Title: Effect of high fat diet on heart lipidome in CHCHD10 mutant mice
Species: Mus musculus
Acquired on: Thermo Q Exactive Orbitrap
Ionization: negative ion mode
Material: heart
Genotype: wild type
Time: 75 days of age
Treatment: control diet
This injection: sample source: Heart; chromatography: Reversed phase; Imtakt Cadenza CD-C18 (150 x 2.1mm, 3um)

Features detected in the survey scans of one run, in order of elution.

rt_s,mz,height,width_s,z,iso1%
467,1464.9244,4.7e5,7,-,-
467,564.2697,4.5e5,12,-,-
467,621.2374,3.5e5,8,1,38
467,580.2346,2.7e5,9,1,35
467,231.9315,2.5e5,15,-,-
467,678.2552,2.5e5,13,1,33
467,1442.9429,2.5e5,7,1,90
467,1081.5855,2.3e5,9,1,47
467,283.2636,2.3e5,9,1,24
467,1014.5381,1.7e5,8,1,79
467,540.2641,1.5e5,12,-,-
467,543.3047,1.2e5,9,-,-
467,480.5881,1.2e5,8,-,-
467,1480.8916,1.2e5,6,1,83
467,667.3946,1.1e5,7,-,-
467,607.1719,9.5e4,7,1,27
467,1466.9305,9.0e4,5,-,-
467,1059.6022,8.9e4,9,1,64
467,1063.5530,8.8e4,7,-,-
467,1502.8742,8.6e4,6,-,-
467,828.3567,7.2e4,8,-,-
467,822.4263,7.0e4,6,-,-
467,1571.8815,6.4e4,6,1,45
467,689.2253,6.2e4,9,-,-
467,615.2040,5.8e4,8,-,-
467,584.2305,5.6e4,6,-,-
467,668.2268,4.7e4,7,-,-
468,539.2720,1.1e5,14,-,-
468,672.3366,1.0e5,7,-,-
468,1113.5688,1.0e5,8,1,77
468,570.2789,8.6e4,9,-,-
468,1104.5680,8.6e4,9,-,-
468,594.2896,7.8e4,12,1,36
468,438.3183,5.3e4,8,-,-
468,480.0405,4.9e4,13,-,-
470,633.2768,2.4e5,15,-,-
470,1069.5890,1.7e5,11,1,44
470,1120.5888,9.7e4,9,-,-
470,1084.5560,6.7e4,8,-,-
470,1042.5689,6.4e4,8,-,-
470,694.2264,6.3e4,11,-,-
470,649.2490,6.2e4,15,-,-
470,616.2423,5.5e4,13,-,-
471,684.2723,3.0e5,15,-,-
471,606.2556,1.7e5,14,1,32
471,746.2430,1.0e5,13,-,-
471,627.2583,8.9e4,12,-,-
471,618.2900,8.1e4,13,-,-
471,695.2460,7.7e4,8,-,-
471,650.2657,7.3e4,17,-,-
471,648.2236,6.6e4,12,-,-
471,689.3766,4.5e4,13,-,-
472,506.3250,5.0e5,8,1,32
472,668.2555,1.2e5,15,1,36
472,421.2726,8.4e4,11,1,24
472,221.1545,5.2e4,12,-,-
472,574.3129,5.1e4,7,-,-
473,685.2455,7.0e4,8,1,22
473,473.3065,5.5e4,8,1,37
474,514.1664,2.1e5,8,1,36
474,283.2431,7.3e4,7,-,-
474,236.1053,5.9e4,14,-,-
474,503.1131,5.4e4,7,-,-
474,473.2828,5.0e4,7,1,41
474,502.1137,4.9e4,6,-,-
474,736.2432,4.9e4,17,-,-
474,634.8820,4.6e4,19,1,47
475,488.0746,1.1e5,7,1,29
475,475.1636,1.1e5,8,1,33
475,457.1914,1.0e5,7,1,25
475,518.1608,9.8e4,6,1,22
475,412.2109,8.0e4,8,1,30
475,532.2132,7.7e4,5,-,-
475,463.2085,7.5e4,7,-,-
475,395.2203,6.3e4,8,1,24
475,411.2101,5.7e4,7,-,-
475,543.1516,5.6e4,7,1,32
475,525.1779,5.2e4,8,-,-
475,582.1540,4.9e4,11,1,33
477,427.1585,6.9e4,8,1,30
477,505.1133,6.3e4,8,1,28
477,446.1324,6.2e4,10,1,46
478,582.3781,5.5e4,12,1,34
482,494.3260,9.6e4,10,1,30
483,552.3681,1.8e5,9,1,31
484,649.3674,7.2e4,14,-,-
493,576.3335,5.6e4,14,1,37
495,582.3788,2.4e5,11,1,35
495,650.3677,4.6e4,11,1,37
497,554.3837,7.7e4,10,1,35
500,494.3261,6.3e4,12,1,29
501,946.3507,4.4e5,10,1,59
501,490.1670,2.0e5,10,1,32
501,451.1642,2.0e5,11,1,25
501,929.3610,1.7e5,8,1,62
501,602.3491,1.7e5,10,1,38
501,919.3321,9.8e4,8,1,53
501,388.2113,8.5e4,10,1,27
501,558.1544,8.4e4,11,1,34
501,519.1512,7.8e4,11,1,24
